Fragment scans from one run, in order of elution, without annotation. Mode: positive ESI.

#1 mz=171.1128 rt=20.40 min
55.0547, int 9
57.0574, int 4
70.0649, int 5
72.0446, int 25
72.0812, int 17
84.0810, int 8
89.0707, int 9
100.1115, int 12
108.0805, int 11
111.0918, int 23
125.1077, int 100
171.1133, int 76

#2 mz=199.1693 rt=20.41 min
53.0027, int 10
55.0547, int 16
69.0700, int 100
111.1164, int 78
181.0710, int 4

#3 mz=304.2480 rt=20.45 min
53.0024, int 6
55.0544, int 12
69.0701, int 75
111.1165, int 100
199.1686, int 13

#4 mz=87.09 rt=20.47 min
53.0390, int 11
58.0655, int 7
70.0650, int 100
87.0920, int 16

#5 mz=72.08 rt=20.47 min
53.0389, int 1
55.0547, int 21
56.0498, int 1
57.0578, int 12
72.0810, int 100

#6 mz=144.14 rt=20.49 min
72.0805, int 100
100.1115, int 14
101.1157, int 12
144.1390, int 6

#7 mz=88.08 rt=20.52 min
53.0389, int 4
70.0650, int 100
71.0492, int 4

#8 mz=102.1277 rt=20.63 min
57.0451, int 3
57.0700, int 4
58.0656, int 16
61.0399, int 6
72.0805, int 4
74.0965, int 23
102.1281, int 100

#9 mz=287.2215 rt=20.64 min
55.0547, int 17
69.0700, int 100
111.1164, int 99

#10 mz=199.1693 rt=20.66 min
53.0023, int 10
55.0544, int 19
69.0700, int 100
111.1164, int 77

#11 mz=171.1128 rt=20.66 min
55.0547, int 9
57.0574, int 10
72.0447, int 20
72.0810, int 15
83.0858, int 5
84.0810, int 5
89.0707, int 9
100.1125, int 4
108.0805, int 6
111.0919, int 20
125.1076, int 100
171.1132, int 93

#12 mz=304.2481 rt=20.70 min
53.0024, int 6
55.0544, int 12
69.0701, int 72
111.1164, int 100
199.1687, int 12

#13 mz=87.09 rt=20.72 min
53.0390, int 10
58.0655, int 7
70.0650, int 100
87.0919, int 17

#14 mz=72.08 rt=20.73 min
55.0547, int 25
56.0498, int 2
57.0578, int 14
72.0810, int 100

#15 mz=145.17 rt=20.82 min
58.0656, int 12
62.9294, int 100
72.0804, int 5
100.1125, int 8
103.9554, int 4
121.9666, int 94

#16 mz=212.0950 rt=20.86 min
53.0023, int 2
58.0653, int 16
59.0496, int 3
72.0807, int 12
88.0756, int 3
90.0914, int 9
123.0109, int 13
168.0681, int 5
212.0959, int 100

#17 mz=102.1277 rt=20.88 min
57.0451, int 2
57.0700, int 3
58.0656, int 14
61.0399, int 5
72.0805, int 4
74.0965, int 20
102.1281, int 100

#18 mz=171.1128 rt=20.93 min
55.0543, int 8
57.0574, int 5
72.0445, int 20
72.0805, int 20
83.0851, int 4
84.0810, int 5
89.0707, int 13
100.1125, int 12
108.0805, int 8
111.0920, int 14
125.1076, int 100
171.1132, int 73

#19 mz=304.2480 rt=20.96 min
53.0025, int 5
55.0544, int 10
69.0701, int 71
111.1165, int 100
199.1686, int 14

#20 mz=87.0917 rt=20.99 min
53.0390, int 11
58.0655, int 6
70.0650, int 100
87.0919, int 16

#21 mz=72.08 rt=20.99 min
53.0389, int 1
55.0547, int 24
56.0498, int 2
57.0574, int 13
72.0810, int 100

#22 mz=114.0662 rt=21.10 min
72.0445, int 2
86.0596, int 3
86.0709, int 11
104.0822, int 1
114.0657, int 100

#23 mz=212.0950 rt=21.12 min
53.0026, int 2
58.0653, int 15
59.0494, int 2
70.0649, int 1
72.0806, int 11
88.0755, int 3
90.0915, int 7
123.0110, int 12
141.0210, int 1
168.0682, int 4
212.0958, int 100

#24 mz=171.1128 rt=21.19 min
55.0547, int 5
57.0574, int 5
72.0445, int 18
72.0807, int 18
83.0858, int 5
84.0810, int 12
89.0707, int 9
100.1115, int 11
108.0805, int 11
111.0923, int 23
125.1077, int 100
171.1134, int 84

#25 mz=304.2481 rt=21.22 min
53.0024, int 5
55.0544, int 11
69.0700, int 70
111.1164, int 100
199.1685, int 14

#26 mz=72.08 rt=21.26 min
55.0547, int 29
56.0498, int 2
57.0578, int 13
72.0810, int 100

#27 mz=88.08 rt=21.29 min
53.0389, int 4
70.0650, int 100
71.0492, int 5
71.0685, int 8

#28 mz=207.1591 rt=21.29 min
55.0547, int 11
57.0700, int 28
89.0596, int 100
101.0964, int 13
107.0541, int 7
133.0859, int 15
151.0959, int 9
175.8374, int 7

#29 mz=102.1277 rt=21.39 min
57.0700, int 3
58.0655, int 15
61.0399, int 5
72.0810, int 3
74.0965, int 22
102.1281, int 100

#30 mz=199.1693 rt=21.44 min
53.0024, int 10
55.0544, int 17
69.0701, int 100
111.1165, int 72
181.0711, int 6

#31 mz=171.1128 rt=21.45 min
55.0547, int 8
57.0574, int 10
72.0446, int 21
72.0810, int 15
84.0810, int 11
89.0707, int 5
100.1125, int 10
108.0805, int 9
111.0918, int 17
125.1075, int 100
171.1131, int 78

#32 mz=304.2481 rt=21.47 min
53.0024, int 5
55.0544, int 12
69.0700, int 73
111.1164, int 100
199.1684, int 13

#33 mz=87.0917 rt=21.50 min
53.0390, int 12
58.0655, int 6
70.0650, int 100
87.0918, int 17

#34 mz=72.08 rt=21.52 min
55.0548, int 24
56.0498, int 1
57.0578, int 12
72.0810, int 100

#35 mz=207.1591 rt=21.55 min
55.0543, int 9
57.0700, int 29
89.0597, int 100
133.0859, int 15

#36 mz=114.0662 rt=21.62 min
70.0655, int 1
76.0401, int 1
86.0597, int 7
86.0711, int 13
114.0657, int 100

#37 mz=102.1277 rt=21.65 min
57.0447, int 4
57.0700, int 4
58.0656, int 16
61.0398, int 6
72.0810, int 4
74.0965, int 19
102.1281, int 100

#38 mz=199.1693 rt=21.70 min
53.0024, int 8
55.0544, int 14
69.0700, int 100
83.0851, int 4
111.1164, int 67

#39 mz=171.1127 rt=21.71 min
55.0543, int 7
57.0573, int 9
72.0444, int 15
72.0804, int 11
84.0809, int 4
89.0707, int 8
100.1124, int 9
108.0804, int 10
111.0922, int 14
125.1076, int 100
171.1133, int 74

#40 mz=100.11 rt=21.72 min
55.0548, int 36
58.0290, int 3
72.0810, int 33
83.0851, int 11
100.1124, int 100

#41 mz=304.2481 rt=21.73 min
53.0024, int 5
55.0544, int 10
69.0700, int 68
111.1164, int 100
199.1685, int 13

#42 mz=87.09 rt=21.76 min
53.0390, int 12
58.0655, int 6
70.0650, int 100
87.0918, int 17

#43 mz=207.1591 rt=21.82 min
57.0700, int 34
89.0596, int 100
101.0964, int 12
107.0698, int 7
133.0858, int 9
149.1455, int 6
151.0976, int 7

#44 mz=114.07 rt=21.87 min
72.0445, int 10
86.0597, int 14
86.0711, int 100
93.9422, int 9

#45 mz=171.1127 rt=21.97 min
57.0578, int 9
72.0446, int 18
72.0809, int 16
84.0810, int 9
89.0707, int 8
100.1115, int 4
108.0805, int 12
111.0920, int 21
125.1075, int 100
171.1131, int 86

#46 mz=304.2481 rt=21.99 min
53.0028, int 6
55.0544, int 12
69.0701, int 73
111.1164, int 100
199.1684, int 13

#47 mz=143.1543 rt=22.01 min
55.0547, int 18
56.0498, int 5
58.0655, int 17
72.0811, int 100
86.0967, int 32
97.0079, int 24
100.1124, int 87
120.0240, int 15

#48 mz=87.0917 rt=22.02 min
53.0390, int 11
58.0655, int 4
70.0651, int 100
87.0921, int 16

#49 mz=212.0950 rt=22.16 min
53.0023, int 2
58.0652, int 15
59.0494, int 2
70.0650, int 1
72.0806, int 12
88.0755, int 4
90.0914, int 9
123.0109, int 13
141.0211, int 1
168.0682, int 5
212.0959, int 100

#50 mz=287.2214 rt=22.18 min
53.0027, int 9
55.0548, int 19
69.0700, int 95
111.1163, int 100

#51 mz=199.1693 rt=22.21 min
53.0027, int 7
55.0544, int 15
69.0700, int 100
83.0851, int 5
111.1164, int 66

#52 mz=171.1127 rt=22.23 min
55.0543, int 8
57.0574, int 8
72.0447, int 13
72.0807, int 12
84.0810, int 9
89.0708, int 7
108.0805, int 7
111.0923, int 15
125.1078, int 100
171.1136, int 86

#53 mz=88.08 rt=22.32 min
70.0650, int 100
71.0492, int 4

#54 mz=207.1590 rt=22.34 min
54.0757, int 6
55.0547, int 18
57.0701, int 43
67.9194, int 7
73.0644, int 7
80.9169, int 6
89.0596, int 100
101.0965, int 10
119.8422, int 7
133.0859, int 11
151.0977, int 10

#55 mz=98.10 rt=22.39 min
55.0547, int 10
55.7410, int 5
56.9652, int 100
72.8062, int 6
75.5438, int 6
89.4306, int 6
93.2867, int 7
98.0960, int 54

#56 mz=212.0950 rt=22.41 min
53.0023, int 2
58.0652, int 13
59.0493, int 2
72.0806, int 13
88.0756, int 4
90.0914, int 9
123.0108, int 16
141.0210, int 1
168.0682, int 5
212.0958, int 100

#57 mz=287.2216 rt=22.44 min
53.0027, int 7
55.0548, int 15
69.0700, int 94
111.1164, int 100

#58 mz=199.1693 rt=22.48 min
53.0027, int 11
55.0547, int 17
69.0700, int 100
111.1163, int 68

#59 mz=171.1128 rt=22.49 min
55.0543, int 5
57.0575, int 10
72.0446, int 15
72.0806, int 9
84.0810, int 8
89.0707, int 7
108.0805, int 9
111.0919, int 11
125.1077, int 100
171.1135, int 79

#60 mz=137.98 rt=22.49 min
67.0372, int 10
94.0649, int 20
95.0687, int 100
96.9569, int 46
97.0476, int 23
111.0631, int 20
114.9677, int 13
131.0889, int 15

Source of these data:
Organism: Homo sapiens
Instrument: Q Exactive
Smoking: Smoker
Clinical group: resistant hypertension patients
Method: pHILIC, Q Exactive, positive mode MS/MS
Extract: chloroform/methanol/water (1:3:1)
Material: urine
Study: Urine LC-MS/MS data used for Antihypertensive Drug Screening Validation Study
